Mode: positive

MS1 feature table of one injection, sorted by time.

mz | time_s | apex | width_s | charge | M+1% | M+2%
1197.269 | 234 | 1.7e1 | 3 | - | - | -
1230.198 | 235 | 2.0e1 | 3 | - | - | -
627.141 | 235 | 5.5e1 | 5 | - | - | -
227.159 | 235 | 2.4e1 | 6 | - | - | -
1243.259 | 236 | 4.8e1 | 3 | - | - | -
667.074 | 236 | 5.5e1 | 4 | - | - | -
447.086 | 236 | 5.0e1 | 4 | - | - | -
349.132 | 236 | 1.4e1 | 4 | - | - | -
625.128 | 237 | 2.7e1 | 3 | - | - | -
668.068 | 237 | 2.2e1 | 5 | - | - | -
351.148 | 237 | 2.4e1 | 4 | - | - | -
640.259 | 238 | 5.7e1 | 3 | - | - | -
291.169 | 239 | 7.9e1 | 3 | - | - | -
186.954 | 239 | 3.0e1 | 11 | - | - | -
157.997 | 239 | 1.4e1 | 7 | - | - | -
130.964 | 241 | 4.3e1 | 18 | - | - | -
583.141 | 241 | 2.0e1 | 4 | - | - | -
111.978 | 241 | 1.4e1 | 8 | - | - | -
113.960 | 241 | 4.6e1 | 8 | - | - | -
580.120 | 241 | 2.2e1 | 4 | - | - | -
209.148 | 242 | 6.7e1 | 3 | - | - | -
207.132 | 242 | 5.1e1 | 3 | - | - | -
191.136 | 242 | 4.7e1 | 3 | - | - | -
411.188 | 242 | 3.5e1 | 3 | - | - | -
111.016 | 242 | 2.5e1 | 19 | - | - | -
158.958 | 242 | 8.0e1 | 7 | - | - | -
592.245 | 242 | 2.9e1 | 2 | - | - | -
141.958 | 242 | 2.6e1 | 13 | - | - | -
619.062 | 244 | 5.6e1 | 3 | - | - | -
665.065 | 244 | 4.6e1 | 3 | - | - | -
416.211 | 244 | 3.8e1 | 5 | - | - | -
1182.187 | 244 | 6.4e1 | 3 | - | - | -
618.043 | 244 | 6.1e1 | 4 | - | - | -
433.106 | 244 | 4.9e1 | 4 | - | - | -
659.073 | 245 | 1.5e1 | 3 | - | - | -
330.225 | 245 | 1.4e1 | 3 | - | - | -
592.233 | 247 | 3.7e1 | 4 | - | - | -
447.076 | 247 | 4.2e1 | 3 | - | - | -
151.036 | 248 | 5.3e1 | 4 | - | - | -
130.961 | 248 | 3.0e1 | 8 | - | - | -
113.963 | 248 | 4.1e1 | 6 | - | - | -
1067.176 | 248 | 2.3e1 | 3 | - | - | -
141.954 | 249 | 3.2e1 | 8 | - | - | -
1066.142 | 249 | 2.2e1 | 4 | - | - | -
774.165 | 249 | 3.4e1 | 4 | - | - | -
603.097 | 250 | 5.0e1 | 5 | - | - | -
591.591 | 250 | 4.8e1 | 3 | - | - | -
1185.192 | 250 | 4.2e1 | 2 | - | - | -
1746.313 | 250 | 3.5e1 | 3 | 1 | 126 | -
1749.313 | 250 | 3.3e1 | 2 | - | - | -
1168.190 | 250 | 1.8e1 | 4 | - | - | -
592.097 | 251 | 7.9e1 | 4 | 2 | 46 | -
330.542 | 251 | 3.0e1 | 5 | - | - | -
660.076 | 251 | 1.7e1 | 4 | - | - | -
900.617 | 251 | 1.5e1 | 3 | - | - | -
667.063 | 251 | 1.6e1 | 5 | - | - | -
611.145 | 252 | 8.7e1 | 6 | 1 | 32 | -
181.045 | 252 | 6.0e1 | 4 | - | - | -
579.153 | 253 | 1.7e1 | 4 | - | - | -
636.187 | 253 | 1.5e1 | 4 | - | - | -
128.949 | 253 | 3.9e1 | 28 | - | - | -
113.960 | 253 | 3.6e1 | 5 | - | - | -
597.150 | 254 | 4.9e1 | 4 | - | - | -
330.224 | 254 | 3.2e1 | 4 | - | - | -
186.947 | 255 | 2.3e1 | 3 | - | - | -
129.121 | 256 | 2.3e1 | 5 | - | - | -
168.062 | 256 | 1.9e1 | 3 | - | - | -
1245.200 | 257 | 5.4e1 | 4 | - | - | -
449.099 | 257 | 4.2e1 | 5 | - | - | -
1190.317 | 257 | 3.1e1 | 3 | - | - | -
1212.254 | 257 | 5.5e1 | 4 | - | - | -
1783.431 | 258 | 7.5e1 | 3 | 1 | 82 | -
1837.366 | 258 | 7.2e1 | 3 | - | - | -
651.076 | 258 | 5.8e1 | 2 | - | - | -
1836.328 | 258 | 4.2e1 | 3 | - | - | -
529.032 | 258 | 4.1e1 | 3 | - | - | -
552.297 | 258 | 7.2e1 | 3 | - | - | -
596.390 | 258 | 5.4e1 | 3 | - | - | -
633.101 | 258 | 5.4e1 | 6 | - | - | -
450.192 | 258 | 2.6e1 | 3 | - | - | -
346.225 | 258 | 2.1e1 | 3 | - | - | -
536.214 | 259 | 8.2e1 | 3 | - | - | -
518.195 | 259 | 3.3e1 | 3 | - | - | -
540.179 | 260 | 2.9e1 | 2 | - | - | -
111.017 | 260 | 2.6e1 | 12 | - | - | -
141.957 | 260 | 3.9e1 | 3 | - | - | -
578.146 | 260 | 1.7e1 | 4 | - | - | -
111.976 | 260 | 1.4e1 | 5 | - | - | -
787.210 | 261 | 3.0e1 | 4 | - | - | -
186.952 | 261 | 2.9e1 | 9 | - | - | -
113.962 | 261 | 3.9e1 | 8 | - | - | -
130.965 | 261 | 3.7e1 | 8 | - | - | -
817.190 | 261 | 2.2e1 | 3 | - | - | -
158.001 | 262 | 1.6e1 | 5 | - | - | -
816.215 | 262 | 1.5e1 | 3 | - | - | -
518.200 | 263 | 5.3e1 | 4 | - | - | -
355.095 | 263 | 3.1e1 | 4 | - | - | -
779.156 | 263 | 7.7e1 | 3 | - | - | -
536.215 | 263 | 6.9e1 | 3 | - | - | -
105.030 | 263 | 5.7e1 | 3 | - | - | -
147.038 | 263 | 1.9e1 | 3 | - | - | -
536.208 | 264 | 6.2e1 | 4 | - | - | -
755.159 | 264 | 4.4e1 | 2 | - | - | -
771.189 | 264 | 6.9e1 | 4 | 1 | 41 | -
809.163 | 265 | 4.9e1 | 4 | - | - | -
652.122 | 265 | 1.4e1 | 4 | - | - | -
820.180 | 265 | 3.6e1 | 4 | - | - | -
1272.291 | 265 | 2.6e1 | 3 | - | - | -
373.241 | 266 | 5.6e1 | 4 | - | - | -
1573.352 | 266 | 5.5e1 | 4 | - | - | -
785.173 | 266 | 4.8e1 | 4 | - | - | -
1413.350 | 266 | 4.6e1 | 4 | - | - | -
1466.259 | 266 | 3.2e1 | 2 | - | - | -
841.106 | 266 | 5.9e1 | 4 | - | - | -
663.117 | 266 | 3.9e1 | 3 | - | - | -
373.235 | 266 | 3.6e1 | 4 | - | - | -
1273.241 | 266 | 2.6e1 | 4 | - | - | -
141.956 | 266 | 2.5e1 | 4 | - | - | -
1307.268 | 267 | 1.5e1 | 3 | - | - | -
796.902 | 267 | 1.5e1 | 3 | - | - | -
177.051 | 267 | 1.4e1 | 7 | - | - | -
579.158 | 268 | 8.5e1 | 10 | - | - | -
128.949 | 269 | 4.7e1 | 10 | - | - | -
249.102 | 269 | 2.3e1 | 3 | - | - | -
581.145 | 269 | 2.1e1 | 6 | - | - | -
736.729 | 270 | 4.7e1 | 4 | 3 | 154 | -
130.962 | 270 | 4.2e1 | 9 | - | - | -
128.946 | 270 | 3.8e1 | 8 | - | - | -
497.208 | 270 | 3.6e1 | 3 | - | - | -
737.386 | 270 | 3.5e1 | 3 | - | - | -
318.171 | 270 | 2.3e1 | 3 | - | - | -
802.191 | 271 | 3.7e1 | 3 | 1 | 73 | -
682.115 | 272 | 7.1e1 | 3 | - | - | -
374.221 | 272 | 4.1e1 | 3 | - | - | -
777.066 | 272 | 3.9e1 | 4 | - | - | -
597.157 | 272 | 3.1e1 | 5 | - | - | -
201.116 | 272 | 2.3e1 | 3 | - | - | -
1366.245 | 272 | 2.3e1 | 3 | - | - | -
332.211 | 272 | 7.7e1 | 4 | - | - | -
593.159 | 273 | 8.2e1 | 3 | - | - | -
699.111 | 273 | 2.1e1 | 4 | - | - | -
112.956 | 273 | 1.5e1 | 7 | - | - | -
147.039 | 273 | 1.9e1 | 3 | - | - | -
130.966 | 274 | 4.8e1 | 4 | - | - | -
711.165 | 274 | 2.4e1 | 5 | - | - | -
423.118 | 274 | 4.6e1 | 4 | - | - | -
609.152 | 274 | 4.1e1 | 5 | - | - | -
235.173 | 274 | 2.2e1 | 4 | - | - | -
211.090 | 274 | 1.4e1 | 6 | - | - | -
609.172 | 275 | 5.4e1 | 5 | - | - | -
186.953 | 276 | 3.3e1 | 15 | - | - | -
302.200 | 276 | 5.0e1 | 2 | - | - | -
111.979 | 276 | 1.7e1 | 14 | - | - | -
789.183 | 277 | 3.1e1 | 3 | - | - | -
481.214 | 278 | 4.2e1 | 5 | - | - | -
363.135 | 278 | 3.2e1 | 3 | - | - | -
578.138 | 278 | 2.9e1 | 5 | - | - | -
611.151 | 278 | 4.8e1 | 5 | - | - | -
157.999 | 278 | 1.9e1 | 9 | - | - | -
193.083 | 279 | 4.1e1 | 3 | - | - | -
607.148 | 279 | 2.6e1 | 4 | - | - | -
137.056 | 280 | 7.7e1 | 3 | - | - | -
608.184 | 280 | 1.5e1 | 5 | - | - | -
342.138 | 280 | 6.3e1 | 2 | - | - | -
625.164 | 281 | 6.9e1 | 4 | - | - | -
289.985 | 281 | 2.9e1 | 4 | - | - | -
351.971 | 281 | 2.1e1 | 2 | - | - | -
423.117 | 282 | 2.9e1 | 4 | - | - | -
332.012 | 282 | 2.2e1 | 4 | - | - | -
545.180 | 282 | 5.2e1 | 4 | - | - | -
145.931 | 284 | 1.9e1 | 5 | - | - | -
287.047 | 285 | 2.5e1 | 4 | - | - | -
831.203 | 285 | 4.4e1 | 4 | - | - | -
157.997 | 285 | 1.8e1 | 8 | - | - | -
625.159 | 286 | 4.9e1 | 4 | - | - | -
596.151 | 286 | 4.6e1 | 9 | - | - | -
344.246 | 286 | 6.1e1 | 3 | - | - | -
339.081 | 286 | 3.9e1 | 4 | - | - | -
141.955 | 286 | 2.5e1 | 6 | - | - | -
565.150 | 286 | 2.1e1 | 6 | - | - | -
130.962 | 287 | 4.2e1 | 17 | - | - | -
578.158 | 287 | 3.4e1 | 4 | - | - | -
285.163 | 288 | 2.5e1 | 3 | - | - | -
128.946 | 289 | 5.3e1 | 7 | - | - | -
579.158 | 289 | 1.4e1 | 4 | - | - | -
503.176 | 289 | 2.7e1 | 4 | - | - | -
757.997 | 290 | 4.6e1 | 2 | - | - | -
165.049 | 290 | 3.4e1 | 5 | - | - | -
855.115 | 291 | 7.6e1 | 4 | - | - | -
1134.169 | 291 | 3.7e1 | 2 | - | - | -
1654.291 | 291 | 2.7e1 | 2 | - | - | -
578.147 | 291 | 2.0e1 | 3 | - | - | -
944.091 | 291 | 1.7e1 | 3 | - | - | -
761.367 | 291 | 1.7e1 | 3 | - | - | -
854.117 | 291 | 6.1e1 | 4 | - | - | -
678.064 | 291 | 3.8e1 | 3 | 1 | 54 | -
834.176 | 291 | 1.7e1 | 5 | - | - | -
1601.403 | 292 | 5.6e1 | 2 | - | - | -
209.153 | 292 | 3.5e1 | 4 | - | - | -
840.139 | 292 | 1.4e1 | 4 | - | - | -
211.124 | 292 | 3.5e1 | 3 | - | - | -
813.149 | 292 | 3.4e1 | 3 | - | - | -
209.146 | 292 | 1.4e1 | 5 | - | - | -
1571.398 | 293 | 8.1e1 | 3 | 1 | 85 | 44
1542.367 | 293 | 7.1e1 | 4 | 1 | 54 | -
1625.300 | 293 | 4.2e1 | 4 | - | - | -
1512.386 | 293 | 3.9e1 | 3 | - | - | -
787.184 | 293 | 2.1e1 | 3 | - | - | -
790.158 | 293 | 1.7e1 | 3 | - | - | -
814.131 | 293 | 1.5e1 | 3 | - | - | -
1541.401 | 293 | 8.4e1 | 4 | - | - | -
1595.300 | 293 | 6.5e1 | 4 | 1 | 48 | -
796.116 | 293 | 2.3e1 | 3 | - | - | -
413.055 | 294 | 3.7e1 | 4 | - | - | -
798.641 | 294 | 2.2e1 | 5 | - | - | -
792.281 | 294 | 2.0e1 | 3 | - | - | -
625.152 | 294 | 5.6e1 | 4 | - | - | -
648.058 | 294 | 4.0e1 | 4 | - | - | -
626.278 | 295 | 2.5e1 | 4 | - | - | -
851.247 | 296 | 2.9e1 | 4 | - | - | -
624.272 | 296 | 3.5e1 | 5 | - | - | -
596.265 | 297 | 6.2e1 | 4 | - | - | -
717.187 | 297 | 3.3e1 | 3 | - | - | -
225.067 | 297 | 5.9e1 | 4 | - | - | -
579.153 | 298 | 4.5e1 | 5 | - | - | -
596.162 | 298 | 3.5e1 | 6 | - | - | -
355.109 | 299 | 7.0e1 | 3 | - | - | -
401.143 | 299 | 4.2e1 | 5 | - | - | -
182.184 | 299 | 4.4e1 | 3 | - | - | -
700.169 | 300 | 6.0e1 | 3 | - | - | -
624.253 | 300 | 3.1e1 | 10 | - | - | -
130.964 | 301 | 4.8e1 | 12 | - | - | -
534.187 | 301 | 4.2e1 | 4 | - | - | -
831.197 | 301 | 2.9e1 | 5 | - | - | -
110.016 | 301 | 1.4e1 | 12 | - | - | -
510.222 | 301 | 7.2e1 | 3 | - | - | -
193.082 | 301 | 1.4e1 | 4 | - | - | -
189.084 | 302 | 5.6e1 | 4 | - | - | -
624.261 | 302 | 3.3e1 | 6 | - | - | -
209.151 | 302 | 2.8e1 | 3 | - | - | -
141.955 | 302 | 3.3e1 | 8 | - | - | -
565.142 | 302 | 3.0e1 | 3 | - | - | -
539.246 | 302 | 2.0e1 | 6 | - | - | -
145.926 | 303 | 1.7e1 | 6 | - | - | -
589.171 | 304 | 4.4e1 | 3 | - | - | -
341.127 | 304 | 3.0e1 | 3 | - | - | -
348.076 | 305 | 4.4e1 | 3 | - | - | -
157.992 | 306 | 1.4e1 | 4 | - | - | -
186.953 | 307 | 3.9e1 | 9 | - | - | -
177.046 | 307 | 1.5e1 | 6 | - | - | -
177.051 | 307 | 2.1e1 | 5 | - | - | -
378.225 | 308 | 2.7e1 | 6 | - | - | -
111.980 | 308 | 1.5e1 | 5 | - | - | -
787.188 | 308 | 7.0e1 | 4 | - | - | -
595.144 | 308 | 6.1e1 | 4 | - | - | -
157.998 | 308 | 1.5e1 | 3 | - | - | -
130.960 | 309 | 4.9e1 | 9 | - | - | -
799.151 | 311 | 7.3e1 | 5 | - | - | -
186.950 | 311 | 3.7e1 | 9 | - | - | -
113.961 | 312 | 5.6e1 | 47 | - | - | -
800.171 | 312 | 3.0e1 | 4 | - | - | -
341.129 | 313 | 2.4e1 | 5 | - | - | -
112.013 | 313 | 2.4e1 | 23 | - | - | -
550.222 | 313 | 2.1e1 | 7 | - | - | -
786.206 | 313 | 1.9e1 | 4 | - | - | -
433.105 | 313 | 3.5e1 | 4 | - | - | -
357.124 | 314 | 4.9e1 | 3 | - | - | -
393.183 | 314 | 5.3e1 | 4 | - | - | -
353.076 | 315 | 5.2e1 | 7 | - | - | -
191.139 | 315 | 4.2e1 | 2 | - | - | -
105.031 | 315 | 3.2e1 | 4 | - | - | -
156.960 | 315 | 1.7e1 | 4 | - | - | -
802.226 | 315 | 1.7e1 | 4 | - | - | -
892.155 | 316 | 3.4e1 | 3 | - | - | -
1351.296 | 317 | 5.6e1 | 4 | - | - | -
525.119 | 318 | 4.4e1 | 4 | - | - | -
590.060 | 318 | 2.6e1 | 4 | - | - | -
509.119 | 318 | 2.0e1 | 5 | - | - | -
1530.269 | 318 | 5.4e1 | 3 | 1 | 117 | -
1008.210 | 318 | 3.8e1 | 2 | - | - | -
633.070 | 318 | 2.7e1 | 2 | - | - | -
758.182 | 318 | 2.4e1 | 3 | - | - | -
588.065 | 319 | 6.5e1 | 6 | - | - | -
592.036 | 319 | 5.4e1 | 6 | - | - | -
508.111 | 320 | 2.4e1 | 6 | - | - | -
799.144 | 320 | 2.1e1 | 3 | - | - | -
845.190 | 321 | 7.8e1 | 4 | 1 | 43 | -
186.953 | 321 | 2.8e1 | 7 | - | - | -
133.095 | 321 | 7.9e1 | 3 | - | - | -
402.236 | 321 | 3.5e1 | 3 | - | - | -
764.377 | 321 | 3.0e1 | 3 | - | - | -
713.187 | 321 | 2.8e1 | 3 | - | - | -
948.776 | 321 | 1.9e1 | 4 | - | - | -
424.104 | 322 | 4.7e1 | 3 | - | - | -
209.148 | 322 | 4.5e1 | 5 | - | - | -
149.127 | 322 | 2.4e1 | 2 | - | - | -
771.184 | 323 | 3.2e1 | 6 | - | - | -
520.218 | 323 | 5.5e1 | 6 | - | - | -
141.956 | 323 | 3.3e1 | 18 | - | - | -
835.242 | 324 | 5.8e1 | 4 | - | - | -
112.012 | 325 | 1.9e1 | 4 | - | - | -
128.948 | 325 | 6.0e1 | 40 | - | - | -
867.228 | 325 | 2.8e1 | 4 | - | - | -
867.255 | 326 | 2.3e1 | 8 | 1 | 43 | -
145.930 | 326 | 1.8e1 | 4 | - | - | -
186.952 | 327 | 3.3e1 | 4 | - | - | -
149.017 | 328 | 2.2e1 | 3 | - | - | -
110.014 | 328 | 1.8e1 | 13 | - | - | -
157.999 | 328 | 1.8e1 | 10 | - | - | -
685.178 | 328 | 1.9e1 | 3 | - | - | -
491.109 | 329 | 4.5e1 | 3 | 1 | 49 | -
392.247 | 329 | 3.0e1 | 4 | - | - | -
283.149 | 329 | 3.0e1 | 3 | - | - | -
509.125 | 330 | 3.5e1 | 5 | - | - | -
829.184 | 331 | 2.3e1 | 5 | - | - | -
332.073 | 331 | 1.9e1 | 4 | - | - | -
771.211 | 331 | 3.6e1 | 5 | - | - | -
197.145 | 331 | 1.8e1 | 3 | - | - | -
112.960 | 332 | 1.4e1 | 10 | - | - | -
755.234 | 332 | 5.9e1 | 2 | - | - | -
712.155 | 332 | 2.4e1 | 2 | - | - | -
716.167 | 333 | 2.6e1 | 3 | - | - | -
736.199 | 333 | 2.0e1 | 3 | - | - | -
111.981 | 333 | 2.5e1 | 10 | - | - | -
715.174 | 334 | 6.0e1 | 5 | - | - | -
130.962 | 334 | 5.3e1 | 10 | - | - | -
835.240 | 335 | 6.2e1 | 4 | - | - | -
742.232 | 335 | 2.9e1 | 5 | - | - | -
169.972 | 335 | 1.5e1 | 6 | - | - | -
186.952 | 335 | 4.3e1 | 8 | - | - | -
597.153 | 335 | 1.8e1 | 4 | - | - | -
596.287 | 335 | 1.5e1 | 3 | - | - | -
667.209 | 336 | 1.5e1 | 3 | - | - | -
743.220 | 337 | 3.5e1 | 3 | - | - | -
741.202 | 337 | 3.8e1 | 4 | - | - | -
431.153 | 337 | 3.0e1 | 3 | - | - | -
100.505 | 337 | 1.8e1 | 10 | - | - | -
468.226 | 339 | 3.7e1 | 3 | - | - | -
721.207 | 339 | 2.0e1 | 5 | - | - | -
491.115 | 339 | 1.9e1 | 4 | - | - | -
660.177 | 339 | 5.4e1 | 4 | - | - | -
551.123 | 341 | 3.3e1 | 5 | - | - | -
111.979 | 341 | 2.4e1 | 14 | - | - | -
437.146 | 341 | 1.6e1 | 4 | - | - | -
177.051 | 341 | 1.5e1 | 7 | - | - | -
743.231 | 341 | 4.1e1 | 6 | - | - | -
859.163 | 342 | 2.7e1 | 4 | - | - | -
115.960 | 342 | 1.4e1 | 6 | - | - | -
659.146 | 343 | 6.2e1 | 3 | - | - | -
128.949 | 343 | 5.4e1 | 12 | - | - | -
711.178 | 343 | 4.2e1 | 3 | - | - | -
141.953 | 343 | 3.0e1 | 6 | - | - | -
331.076 | 343 | 1.7e1 | 4 | - | - | -
773.238 | 344 | 7.5e1 | 5 | - | - | -
285.163 | 344 | 1.8e1 | 7 | - | - | -
772.213 | 346 | 4.5e1 | 7 | - | - | -
115.965 | 347 | 1.9e1 | 3 | - | - | -
330.068 | 347 | 4.3e1 | 4 | - | - | -
429.987 | 348 | 2.0e1 | 4 | - | - | -
128.946 | 349 | 4.6e1 | 8 | - | - | -
112.012 | 349 | 2.3e1 | 22 | - | - | -
1310.518 | 350 | 3.0e1 | 5 | - | - | -
227.020 | 352 | 3.1e1 | 4 | - | - | -
113.961 | 352 | 6.7e1 | 37 | - | - | -
827.245 | 353 | 2.2e1 | 4 | - | - | -
329.973 | 354 | 6.4e1 | 3 | - | - | -
237.949 | 354 | 6.3e1 | 4 | - | - | -
775.185 | 354 | 4.3e1 | 4 | - | - | -
121.022 | 354 | 3.7e1 | 4 | - | - | -
112.013 | 354 | 2.1e1 | 5 | - | - | -
121.024 | 355 | 3.7e1 | 5 | - | - | -
139.034 | 355 | 6.5e1 | 3 | - | - | -
689.193 | 356 | 5.5e1 | 5 | - | - | -
186.951 | 356 | 3.1e1 | 3 | - | - | -
411.021 | 356 | 1.6e1 | 7 | - | - | -
130.964 | 357 | 5.3e1 | 7 | - | - | -
358.126 | 357 | 4.7e1 | 4 | - | - | -
311.118 | 357 | 4.1e1 | 3 | - | - | -
340.124 | 357 | 2.2e1 | 3 | - | - | -
527.141 | 357 | 4.9e1 | 4 | - | - | -
113.963 | 358 | 5.4e1 | 4 | - | - | -
112.011 | 358 | 2.6e1 | 9 | - | - | -
211.129 | 361 | 4.2e1 | 3 | - | - | -
111.979 | 361 | 2.0e1 | 6 | - | - | -
141.954 | 363 | 3.2e1 | 10 | - | - | -
111.975 | 363 | 1.6e1 | 3 | - | - | -
145.929 | 363 | 1.4e1 | 6 | - | - | -
128.948 | 363 | 5.7e1 | 11 | - | - | -
631.147 | 363 | 5.5e1 | 5 | - | - | -
776.188 | 363 | 3.0e1 | 4 | - | - | -
807.313 | 363 | 1.8e1 | 4 | - | - | -
139.982 | 363 | 1.6e1 | 4 | - | - | -
599.103 | 364 | 2.9e1 | 4 | - | - | -
470.101 | 364 | 1.8e1 | 5 | - | - | -
775.186 | 365 | 8.4e1 | 4 | - | - | -
100.503 | 365 | 1.6e1 | 12 | - | - | -
719.199 | 365 | 1.8e1 | 3 | - | - | -
671.180 | 366 | 8.5e1 | 4 | - | - | -
527.136 | 366 | 3.8e1 | 7 | - | - | -
761.172 | 366 | 3.3e1 | 4 | - | - | -
